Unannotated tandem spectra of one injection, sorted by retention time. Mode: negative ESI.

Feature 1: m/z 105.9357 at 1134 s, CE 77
mass=51.077;height=15
mass=53.950;height=16
mass=89.010;height=16
mass=92.066;height=17
mass=105.936;height=999

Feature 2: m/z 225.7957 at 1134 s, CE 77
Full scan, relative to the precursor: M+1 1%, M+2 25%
mass=81.034;height=44
mass=83.050;height=76
mass=123.902;height=261
mass=125.900;height=999
mass=126.904;height=28
mass=127.897;height=233
mass=134.865;height=20
mass=225.795;height=47

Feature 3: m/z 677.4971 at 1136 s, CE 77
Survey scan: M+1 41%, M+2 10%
mass=52.008;height=590
mass=59.985;height=644
mass=81.034;height=999
mass=83.050;height=774
mass=397.164;height=624
mass=470.342;height=697

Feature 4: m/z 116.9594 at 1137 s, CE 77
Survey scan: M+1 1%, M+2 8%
mass=60.993;height=999
mass=72.970;height=185
mass=95.986;height=65
mass=99.926;height=33

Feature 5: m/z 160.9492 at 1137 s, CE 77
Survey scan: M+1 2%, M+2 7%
mass=60.993;height=999
mass=72.970;height=250
mass=95.986;height=68
mass=116.959;height=23

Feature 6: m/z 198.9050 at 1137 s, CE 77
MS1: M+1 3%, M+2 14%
mass=59.985;height=345
mass=60.993;height=999
mass=61.996;height=25
mass=72.970;height=39
mass=78.959;height=27
mass=95.952;height=39
mass=95.986;height=37
mass=96.960;height=46
mass=116.934;height=111
mass=198.906;height=35

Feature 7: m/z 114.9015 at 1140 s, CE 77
mass=60.009;height=11
mass=71.014;height=13
mass=92.069;height=10
mass=96.927;height=20
mass=114.902;height=999

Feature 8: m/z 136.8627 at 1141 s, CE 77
mass=78.959;height=8
mass=95.952;height=18
mass=97.948;height=8
mass=109.942;height=6
mass=136.863;height=999

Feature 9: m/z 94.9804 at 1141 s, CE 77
mass=59.967;height=38
mass=75.962;height=48
mass=76.970;height=999
mass=77.969;height=52
mass=94.980;height=346

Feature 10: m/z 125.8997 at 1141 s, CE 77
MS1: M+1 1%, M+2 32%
mass=89.889;height=5
mass=92.069;height=11
mass=125.900;height=999

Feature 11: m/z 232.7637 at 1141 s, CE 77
mass=92.066;height=31
mass=96.960;height=31
mass=123.902;height=36
mass=132.868;height=684
mass=134.865;height=999
mass=232.764;height=21

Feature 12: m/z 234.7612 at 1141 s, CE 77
mass=66.010;height=26
mass=78.959;height=120
mass=92.068;height=28
mass=95.952;height=60
mass=114.936;height=22
mass=132.868;height=158
mass=134.865;height=999
mass=134.916;height=72
mass=136.863;height=455
mass=220.147;height=50

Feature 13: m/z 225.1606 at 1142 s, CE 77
mass=81.034;height=21
mass=83.050;height=61
mass=123.902;height=554
mass=125.900;height=999
mass=127.897;height=164
mass=134.865;height=20
mass=225.161;height=25

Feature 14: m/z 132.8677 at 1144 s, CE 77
mass=132.868;height=999

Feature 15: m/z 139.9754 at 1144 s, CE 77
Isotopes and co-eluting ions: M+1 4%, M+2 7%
mass=59.985;height=344
mass=60.993;height=999
mass=62.044;height=122
mass=85.993;height=104
mass=91.104;height=116
mass=103.905;height=112
mass=127.863;height=117

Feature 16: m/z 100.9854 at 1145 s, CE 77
mass=50.006;height=45
mass=56.996;height=999
mass=60.993;height=913
mass=80.012;height=91
mass=92.068;height=62

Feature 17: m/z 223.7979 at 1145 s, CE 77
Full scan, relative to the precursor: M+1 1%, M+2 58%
mass=81.034;height=42
mass=83.050;height=63
mass=92.064;height=22
mass=92.070;height=42
mass=123.902;height=999
mass=125.900;height=864
mass=223.798;height=52

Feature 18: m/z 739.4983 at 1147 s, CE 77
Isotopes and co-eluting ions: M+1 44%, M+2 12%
mass=60.981;height=251
mass=61.988;height=370
mass=81.034;height=999
mass=83.050;height=838
mass=103.142;height=265
mass=372.277;height=294
mass=451.327;height=448
mass=576.735;height=343
mass=677.508;height=411

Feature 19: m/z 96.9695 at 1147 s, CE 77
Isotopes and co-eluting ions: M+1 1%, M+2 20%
mass=60.993;height=28
mass=77.969;height=70
mass=78.959;height=999
mass=79.957;height=200
mass=96.969;height=59

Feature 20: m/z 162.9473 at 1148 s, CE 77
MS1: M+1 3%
mass=60.993;height=999
mass=61.988;height=51
mass=61.996;height=122
mass=62.997;height=102
mass=66.010;height=68
mass=72.970;height=49
mass=74.968;height=149
mass=92.068;height=63
mass=97.984;height=96
mass=118.957;height=43

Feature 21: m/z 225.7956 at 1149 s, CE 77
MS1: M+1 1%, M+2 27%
mass=81.034;height=47
mass=83.050;height=98
mass=92.067;height=23
mass=123.902;height=267
mass=125.900;height=999
mass=126.904;height=22
mass=127.897;height=263
mass=134.865;height=23
mass=225.795;height=55

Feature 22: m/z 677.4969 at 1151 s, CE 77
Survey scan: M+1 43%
mass=59.985;height=999
mass=81.034;height=833
mass=83.050;height=766
mass=157.133;height=687
mass=201.120;height=570
mass=236.860;height=810
mass=322.042;height=569
mass=381.458;height=608
mass=538.285;height=536
mass=640.076;height=640

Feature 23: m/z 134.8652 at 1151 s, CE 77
mass=78.959;height=9
mass=84.877;height=5
mass=95.952;height=15
mass=134.865;height=999

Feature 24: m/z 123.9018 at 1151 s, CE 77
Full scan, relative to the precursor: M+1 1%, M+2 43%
mass=60.004;height=6
mass=123.902;height=999

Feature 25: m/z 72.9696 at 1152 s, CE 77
mass=52.685;height=858
mass=64.492;height=999
mass=67.243;height=827
mass=68.451;height=898

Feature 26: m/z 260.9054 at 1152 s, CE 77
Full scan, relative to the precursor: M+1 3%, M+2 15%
mass=59.985;height=126
mass=60.993;height=999
mass=72.970;height=148
mass=92.066;height=38
mass=95.985;height=104
mass=116.959;height=109
mass=154.915;height=51
mass=160.950;height=37
mass=192.210;height=26
mass=198.905;height=71

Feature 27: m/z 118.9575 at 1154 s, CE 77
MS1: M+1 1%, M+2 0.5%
mass=60.993;height=999
mass=61.996;height=96
mass=62.997;height=53
mass=74.968;height=102
mass=78.901;height=29
mass=78.959;height=42
mass=92.067;height=56
mass=97.984;height=86
mass=100.923;height=33

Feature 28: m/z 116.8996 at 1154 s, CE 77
mass=60.993;height=999
mass=72.970;height=139
mass=95.986;height=68
mass=99.926;height=50
mass=116.899;height=325

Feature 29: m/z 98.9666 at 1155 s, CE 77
mass=60.993;height=999
mass=62.024;height=210
mass=80.963;height=480
mass=81.953;height=546

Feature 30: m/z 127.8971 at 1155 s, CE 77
mass=74.954;height=23
mass=85.029;height=39
mass=113.969;height=23
mass=127.897;height=999

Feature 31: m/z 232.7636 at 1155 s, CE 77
mass=92.066;height=28
mass=132.868;height=768
mass=134.865;height=999
mass=232.764;height=29

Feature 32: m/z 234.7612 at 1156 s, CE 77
mass=78.959;height=99
mass=92.066;height=28
mass=96.935;height=23
mass=132.868;height=161
mass=134.865;height=999
mass=136.863;height=462
mass=220.147;height=64
mass=234.762;height=22

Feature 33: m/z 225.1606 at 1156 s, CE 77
mass=81.034;height=34
mass=83.050;height=68
mass=123.902;height=581
mass=125.900;height=999
mass=127.897;height=183
mass=134.865;height=28
mass=225.160;height=31

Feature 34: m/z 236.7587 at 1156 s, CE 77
mass=59.985;height=999
mass=60.993;height=66
mass=72.970;height=288
mass=92.067;height=58
mass=95.986;height=186
mass=116.959;height=40
mass=130.939;height=82
mass=134.865;height=281
mass=136.863;height=498
mass=138.860;height=86

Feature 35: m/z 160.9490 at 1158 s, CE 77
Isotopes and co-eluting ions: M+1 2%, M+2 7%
mass=60.993;height=999
mass=72.970;height=239
mass=92.066;height=29
mass=95.986;height=99
mass=116.959;height=29

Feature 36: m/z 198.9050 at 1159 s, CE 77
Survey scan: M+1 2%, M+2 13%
mass=59.985;height=312
mass=60.993;height=999
mass=72.970;height=47
mass=78.959;height=58
mass=92.068;height=36
mass=95.986;height=37
mass=116.934;height=183
mass=154.915;height=27
mass=178.803;height=23
mass=198.904;height=45

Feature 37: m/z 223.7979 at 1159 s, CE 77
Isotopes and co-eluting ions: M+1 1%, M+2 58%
mass=81.034;height=23
mass=83.050;height=60
mass=123.902;height=999
mass=125.900;height=934
mass=132.867;height=23
mass=134.865;height=35
mass=223.798;height=65

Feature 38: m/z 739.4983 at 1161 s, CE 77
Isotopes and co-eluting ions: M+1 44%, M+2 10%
mass=61.988;height=500
mass=81.034;height=999
mass=83.050;height=642
mass=197.199;height=282
mass=225.161;height=452
mass=423.387;height=301
mass=451.327;height=452
mass=677.498;height=463
mass=678.501;height=412
mass=714.552;height=263

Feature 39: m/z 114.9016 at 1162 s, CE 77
mass=96.927;height=37
mass=114.901;height=999

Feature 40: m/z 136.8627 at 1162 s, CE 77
mass=78.959;height=10
mass=109.942;height=7
mass=136.863;height=999

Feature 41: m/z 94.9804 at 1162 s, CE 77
mass=59.967;height=34
mass=75.962;height=54
mass=76.970;height=999
mass=77.969;height=54
mass=94.980;height=393

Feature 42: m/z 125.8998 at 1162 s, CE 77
mass=125.900;height=999

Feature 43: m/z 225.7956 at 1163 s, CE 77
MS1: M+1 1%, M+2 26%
mass=81.034;height=49
mass=83.050;height=88
mass=123.902;height=246
mass=125.900;height=999
mass=126.903;height=27
mass=127.897;height=266
mass=134.865;height=24
mass=225.796;height=52

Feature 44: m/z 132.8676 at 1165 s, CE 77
mass=92.067;height=5
mass=115.003;height=5
mass=132.868;height=999

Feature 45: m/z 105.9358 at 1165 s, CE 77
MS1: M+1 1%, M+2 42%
mass=50.114;height=15
mass=56.764;height=16
mass=62.327;height=17
mass=66.927;height=20
mass=92.070;height=17
mass=105.936;height=999

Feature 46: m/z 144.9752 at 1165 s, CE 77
mass=56.996;height=114
mass=60.993;height=57
mass=66.010;height=20
mass=83.050;height=24
mass=92.066;height=32
mass=99.926;height=216
mass=100.925;height=42
mass=100.986;height=24
mass=101.061;height=999
mass=102.064;height=53

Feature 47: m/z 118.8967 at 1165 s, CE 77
mass=57.042;height=39
mass=60.993;height=999
mass=61.996;height=109
mass=62.997;height=82
mass=74.968;height=119
mass=78.959;height=89
mass=97.984;height=85
mass=100.923;height=39
mass=118.897;height=916

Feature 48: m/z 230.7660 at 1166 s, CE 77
mass=127.897;height=50
mass=132.868;height=999

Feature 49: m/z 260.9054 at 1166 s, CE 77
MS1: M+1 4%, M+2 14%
mass=59.985;height=92
mass=60.993;height=999
mass=72.970;height=199
mass=92.067;height=137
mass=95.985;height=77
mass=107.088;height=55
mass=116.959;height=124
mass=198.904;height=69

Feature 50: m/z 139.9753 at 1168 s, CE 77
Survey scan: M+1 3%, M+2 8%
mass=59.985;height=585
mass=60.993;height=999
mass=92.067;height=236
mass=95.928;height=201
mass=96.982;height=175
mass=109.087;height=175

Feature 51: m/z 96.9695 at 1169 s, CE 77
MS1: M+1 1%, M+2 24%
mass=60.993;height=30
mass=77.969;height=52
mass=78.959;height=999
mass=79.957;height=84
mass=96.969;height=68

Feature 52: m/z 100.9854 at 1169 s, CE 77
mass=53.921;height=37
mass=56.996;height=999
mass=60.993;height=904
mass=80.011;height=111
mass=92.066;height=65

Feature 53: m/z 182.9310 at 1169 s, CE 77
mass=56.995;height=279
mass=59.985;height=999
mass=60.990;height=116
mass=60.993;height=728
mass=68.912;height=137
mass=137.905;height=355

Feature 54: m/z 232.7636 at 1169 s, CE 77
mass=92.068;height=34
mass=132.868;height=727
mass=134.865;height=999

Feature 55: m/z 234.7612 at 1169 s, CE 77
mass=78.959;height=40
mass=132.868;height=142
mass=134.865;height=999
mass=136.862;height=412
mass=220.147;height=31

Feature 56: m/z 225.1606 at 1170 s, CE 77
mass=81.034;height=29
mass=83.050;height=69
mass=123.902;height=618
mass=125.900;height=999
mass=127.897;height=156
mass=134.865;height=22
mass=225.161;height=37

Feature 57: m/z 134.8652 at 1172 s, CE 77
mass=78.959;height=15
mass=92.068;height=7
mass=134.865;height=999

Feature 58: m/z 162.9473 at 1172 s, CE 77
mass=60.993;height=999
mass=61.988;height=112
mass=61.996;height=68
mass=62.997;height=87
mass=66.010;height=154
mass=74.968;height=170
mass=89.960;height=43
mass=95.986;height=62
mass=97.983;height=96

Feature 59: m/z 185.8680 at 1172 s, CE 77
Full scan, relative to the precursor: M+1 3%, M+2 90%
mass=78.959;height=57
mass=92.066;height=51
mass=92.071;height=34
mass=105.936;height=999
mass=139.902;height=25
mass=179.870;height=29

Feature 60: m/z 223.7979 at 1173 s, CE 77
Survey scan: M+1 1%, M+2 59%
mass=81.034;height=30
mass=83.050;height=89
mass=123.902;height=999
mass=125.899;height=908
mass=134.865;height=27
mass=223.798;height=65

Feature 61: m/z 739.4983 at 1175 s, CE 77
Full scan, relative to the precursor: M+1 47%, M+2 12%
mass=59.985;height=370
mass=61.988;height=512
mass=81.034;height=999
mass=83.050;height=778
mass=155.908;height=375
mass=225.162;height=461
mass=451.331;height=791
mass=546.060;height=369
mass=624.216;height=416

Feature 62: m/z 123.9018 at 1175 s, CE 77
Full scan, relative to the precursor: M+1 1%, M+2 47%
mass=92.067;height=7
mass=100.908;height=5
mass=123.902;height=999

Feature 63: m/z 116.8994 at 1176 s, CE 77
mass=60.993;height=999
mass=72.970;height=146
mass=95.986;height=77
mass=98.924;height=29
mass=99.926;height=106
mass=116.899;height=568

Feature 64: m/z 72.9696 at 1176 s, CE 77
mass=51.916;height=909
mass=59.311;height=999
mass=71.280;height=963

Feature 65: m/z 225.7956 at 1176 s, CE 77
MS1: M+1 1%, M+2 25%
mass=81.034;height=44
mass=83.050;height=107
mass=123.902;height=261
mass=125.900;height=999
mass=126.903;height=25
mass=127.897;height=253
mass=134.865;height=27
mass=225.795;height=51

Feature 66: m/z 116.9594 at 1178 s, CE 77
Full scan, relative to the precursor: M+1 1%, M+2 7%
mass=60.993;height=999
mass=72.970;height=137
mass=95.985;height=78
mass=99.926;height=116

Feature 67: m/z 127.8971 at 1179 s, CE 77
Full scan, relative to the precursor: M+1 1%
mass=68.070;height=26
mass=85.029;height=60
mass=127.897;height=999

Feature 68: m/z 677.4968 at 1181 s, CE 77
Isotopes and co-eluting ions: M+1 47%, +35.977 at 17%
mass=78.959;height=944
mass=78.985;height=519
mass=81.034;height=746
mass=83.050;height=999
mass=301.713;height=545
mass=383.232;height=519
mass=493.680;height=520
mass=542.410;height=576
mass=668.464;height=652

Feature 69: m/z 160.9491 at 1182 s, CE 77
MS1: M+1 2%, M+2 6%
mass=60.993;height=999
mass=61.988;height=34
mass=72.970;height=190
mass=95.985;height=116
mass=116.959;height=43

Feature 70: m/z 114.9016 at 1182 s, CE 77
mass=71.014;height=17
mass=92.064;height=9
mass=92.069;height=12
mass=96.927;height=35
mass=97.932;height=10
mass=114.902;height=999

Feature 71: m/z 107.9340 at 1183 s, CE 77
mass=56.403;height=37
mass=66.700;height=40
mass=66.811;height=41
mass=75.247;height=45
mass=92.068;height=81
mass=107.934;height=999

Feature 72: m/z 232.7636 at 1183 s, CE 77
mass=78.959;height=56
mass=92.069;height=23
mass=132.868;height=691
mass=134.865;height=999
mass=232.763;height=21

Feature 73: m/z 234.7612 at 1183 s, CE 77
mass=78.959;height=68
mass=92.068;height=35
mass=132.868;height=176
mass=134.865;height=999
mass=136.862;height=460
mass=220.146;height=41

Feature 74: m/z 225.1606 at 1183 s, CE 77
mass=81.034;height=46
mass=83.050;height=77
mass=123.902;height=577
mass=125.900;height=999
mass=127.897;height=157
mass=225.161;height=41

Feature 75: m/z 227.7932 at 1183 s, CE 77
mass=56.963;height=30
mass=92.065;height=46
mass=92.070;height=40
mass=125.900;height=942
mass=126.904;height=74
mass=127.897;height=999

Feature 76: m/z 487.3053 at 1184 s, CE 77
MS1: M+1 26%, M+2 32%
mass=70.907;height=774
mass=78.959;height=747
mass=323.776;height=844
mass=367.736;height=810
mass=405.037;height=999
mass=407.308;height=757

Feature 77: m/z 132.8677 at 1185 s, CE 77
mass=71.014;height=8
mass=72.017;height=5
mass=115.003;height=8
mass=132.868;height=999

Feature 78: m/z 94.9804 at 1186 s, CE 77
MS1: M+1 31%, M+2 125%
mass=59.967;height=39
mass=75.962;height=56
mass=76.970;height=999
mass=77.969;height=55
mass=94.980;height=437

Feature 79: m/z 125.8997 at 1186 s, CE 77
mass=70.951;height=5
mass=92.069;height=13
mass=125.900;height=999

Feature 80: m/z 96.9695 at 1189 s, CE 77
mass=60.993;height=25
mass=77.969;height=55
mass=78.959;height=999
mass=79.957;height=64
mass=96.969;height=62

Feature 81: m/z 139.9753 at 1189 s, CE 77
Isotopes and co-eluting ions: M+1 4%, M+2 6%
mass=59.950;height=193
mass=59.985;height=999
mass=60.993;height=723
mass=76.970;height=215
mass=79.957;height=344
mass=92.065;height=219
mass=95.927;height=219
mass=106.049;height=220
mass=114.937;height=290

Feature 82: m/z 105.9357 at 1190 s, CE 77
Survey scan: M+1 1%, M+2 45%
mass=57.275;height=18
mass=61.724;height=17
mass=66.498;height=22
mass=72.447;height=17
mass=76.671;height=20
mass=76.676;height=18
mass=78.525;height=17
mass=92.065;height=25
mass=98.513;height=20
mass=105.936;height=999

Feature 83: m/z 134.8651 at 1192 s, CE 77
mass=78.959;height=13
mass=95.952;height=7
mass=109.942;height=5
mass=134.865;height=999

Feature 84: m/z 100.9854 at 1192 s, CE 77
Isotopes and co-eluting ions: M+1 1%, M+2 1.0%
mass=56.996;height=999
mass=60.993;height=975
mass=68.944;height=39
mass=70.941;height=38
mass=80.012;height=78

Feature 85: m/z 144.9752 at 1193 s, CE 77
mass=56.996;height=163
mass=60.993;height=74
mass=83.050;height=24
mass=99.926;height=296
mass=100.926;height=30
mass=101.061;height=999
mass=102.064;height=82
mass=127.039;height=24

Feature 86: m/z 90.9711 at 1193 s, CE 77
mass=58.006;height=109
mass=59.014;height=453
mass=59.967;height=355
mass=63.085;height=109
mass=74.991;height=623
mass=75.962;height=380
mass=90.971;height=999

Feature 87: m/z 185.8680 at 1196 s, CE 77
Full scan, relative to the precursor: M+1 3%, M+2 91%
mass=78.959;height=63
mass=92.065;height=43
mass=105.936;height=999
mass=185.868;height=46

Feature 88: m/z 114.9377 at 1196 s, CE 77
mass=71.014;height=55
mass=92.067;height=32
mass=96.927;height=130
mass=114.938;height=999

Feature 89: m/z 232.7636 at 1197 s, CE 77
mass=78.959;height=77
mass=92.066;height=25
mass=123.902;height=20
mass=125.899;height=23
mass=132.868;height=744
mass=134.865;height=999

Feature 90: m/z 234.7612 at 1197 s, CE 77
mass=66.010;height=29
mass=68.027;height=27
mass=78.959;height=104
mass=92.068;height=57
mass=132.868;height=179
mass=134.865;height=999
mass=136.862;height=538
mass=220.146;height=47
mass=234.758;height=43

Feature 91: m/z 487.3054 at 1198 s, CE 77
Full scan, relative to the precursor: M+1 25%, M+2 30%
mass=60.330;height=765
mass=63.510;height=863
mass=82.115;height=774
mass=109.376;height=775
mass=351.765;height=999

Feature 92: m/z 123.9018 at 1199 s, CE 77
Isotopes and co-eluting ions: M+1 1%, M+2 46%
mass=79.957;height=7
mass=123.902;height=999

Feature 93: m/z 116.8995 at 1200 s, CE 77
mass=60.993;height=531
mass=63.937;height=12
mass=72.970;height=72
mass=73.029;height=25
mass=92.068;height=16
mass=95.986;height=42
mass=98.924;height=45
mass=99.926;height=291
mass=100.926;height=33
mass=116.899;height=999

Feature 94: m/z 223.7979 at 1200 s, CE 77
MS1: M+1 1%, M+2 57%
mass=81.034;height=50
mass=83.050;height=88
mass=92.068;height=34
mass=123.902;height=950
mass=124.905;height=34
mass=125.900;height=999
mass=134.865;height=52
mass=175.036;height=22
mass=223.798;height=90

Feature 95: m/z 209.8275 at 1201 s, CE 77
mass=78.959;height=56
mass=107.934;height=185
mass=127.897;height=999
mass=209.827;height=37

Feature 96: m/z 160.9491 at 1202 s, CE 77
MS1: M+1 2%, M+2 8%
mass=60.993;height=999
mass=61.988;height=271
mass=72.970;height=172
mass=80.917;height=61
mass=95.986;height=108
mass=96.096;height=30
mass=116.960;height=31

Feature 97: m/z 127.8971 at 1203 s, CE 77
mass=59.891;height=50
mass=64.962;height=57
mass=85.029;height=70
mass=127.897;height=999

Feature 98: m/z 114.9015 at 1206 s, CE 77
mass=71.014;height=34
mass=92.069;height=12
mass=96.927;height=61
mass=114.902;height=999

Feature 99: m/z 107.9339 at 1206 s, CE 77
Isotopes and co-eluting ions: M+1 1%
mass=52.418;height=38
mass=81.619;height=56
mass=92.066;height=88
mass=107.934;height=999

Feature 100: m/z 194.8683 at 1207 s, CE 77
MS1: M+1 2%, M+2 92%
mass=76.970;height=122
mass=78.959;height=155
mass=92.068;height=49
mass=99.926;height=58
mass=105.936;height=199
mass=114.936;height=999
mass=116.146;height=32
mass=152.155;height=30
mass=174.208;height=32
mass=191.917;height=36

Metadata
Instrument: Thermo Q Exactive Orbitrap
Study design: Ovarian cancer cell lines OVCAR-5 and CaOV3 and their carboplatin-resistant derivatives were compared by untargeted metabolomics to find features of chemoresistance. Media-only controls, extraction blanks and pooled QCs were also run.
Run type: pooled QC
Method: MS/MS negative mode
Run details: material: Cultured cells; chromatography: HILIC; SeQuant ZIC-pHILIC (150 x 4.2 mm, 5 um)
Data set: Chemoresistant Cancer Cell Lines are Characterized by Migratory, Amino Acid Metabolism, Protein Catabolism and IFN1 Signalling Perturbations
Accession: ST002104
